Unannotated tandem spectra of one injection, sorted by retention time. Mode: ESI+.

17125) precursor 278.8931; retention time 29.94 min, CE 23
136.8772; 5958 | 161.9598; 6116 | 202.0657; 10000

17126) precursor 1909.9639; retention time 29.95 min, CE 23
156.8777; 8442 | 164.8331; 8984 | 198.2118; 8770 | 206.8917; 8188 | 248.2439; 9014 | 260.8327; 8232 | 298.5954; 8730 | 302.8805; 10000 | 381.3414; 9126 | 478.6893; 9673 | 570.4014; 9399

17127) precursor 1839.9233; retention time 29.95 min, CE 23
210.3380; 8960 | 228.2537; 9316 | 529.2161; 8960 | 623.5226; 9395 | 1496.8632; 10000

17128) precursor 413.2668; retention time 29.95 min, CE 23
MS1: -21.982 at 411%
64.0946; 1047 | 77.0439; 1104 | 160.0886; 1204 | 197.1826; 1118 | 242.8566; 1076 | 413.2653; 10000

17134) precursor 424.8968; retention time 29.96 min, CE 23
177.1121; 9403 | 227.1835; 10000 | 283.8704; 9993 | 342.1573; 9709 | 375.0411; 9836 | 403.1747; 9522 | 417.9639; 9164

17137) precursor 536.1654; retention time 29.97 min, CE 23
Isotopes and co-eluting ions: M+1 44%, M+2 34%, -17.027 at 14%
63.0746; 1641 | 131.8891; 1940 | 149.1629; 1742 | 259.2702; 1929 | 281.0515; 2981 | 299.0624; 10000 | 415.0381; 4973 | 503.1075; 3269

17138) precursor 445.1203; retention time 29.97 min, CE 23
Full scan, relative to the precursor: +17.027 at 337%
136.8671; 5415 | 146.0865; 5557 | 259.1337; 6255 | 315.0948; 5688 | 320.7040; 6152 | 359.0277; 10000

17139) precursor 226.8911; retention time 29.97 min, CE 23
58.6152; 8059 | 59.5158; 9061 | 65.7655; 9907 | 69.2579; 10000 | 97.3304; 8557 | 99.2226; 8650 | 99.9780; 8476 | 101.1894; 9073 | 167.1331; 8517 | 188.5380; 9983

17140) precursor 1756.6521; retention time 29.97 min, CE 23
272.7921; 8950 | 273.9891; 9072 | 283.3910; 7959 | 478.7462; 8574 | 608.2363; 8652 | 611.7918; 8892 | 1389.5660; 10000

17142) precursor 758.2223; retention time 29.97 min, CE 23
80.9480; 522 | 85.9930; 389 | 107.9669; 458 | 149.0449; 1107 | 167.0556; 1129 | 221.0847; 1647 | 225.0428; 915 | 239.0953; 2257 | 281.0507; 2905 | 295.1035; 718 | 299.0619; 10000 | 317.7225; 461 | 341.0192; 1193 | 355.0703; 4932 | 359.0285; 3965 | 359.0541; 571 | 415.0360; 4436 | 418.9956; 436 | 429.0885; 6538 | 430.0889; 422 | 503.1072; 6035 | 758.2208; 809

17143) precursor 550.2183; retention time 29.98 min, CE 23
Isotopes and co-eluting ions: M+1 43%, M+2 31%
114.9859; 9512 | 144.1665; 9487 | 286.7340; 8765 | 337.0289; 8604 | 444.1324; 10000 | 467.1126; 9395 | 520.8502; 9717

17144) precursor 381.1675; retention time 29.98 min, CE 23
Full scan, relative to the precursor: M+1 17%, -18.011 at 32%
73.0497; 519 | 87.9122; 616 | 199.2330; 536 | 318.6692; 542 | 381.1674; 10000

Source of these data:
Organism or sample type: Homo sapiens
Acquired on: Thermo Orbitrap Exploris 240
Run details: time: 48 hours post infection; material: cultured fibroblast cells; treatment: HCMV infection (TB40/E-GFP); strain: HFF-hTERT fibroblasts; sample source: Primary human fibroblast cells (HFF)
Title: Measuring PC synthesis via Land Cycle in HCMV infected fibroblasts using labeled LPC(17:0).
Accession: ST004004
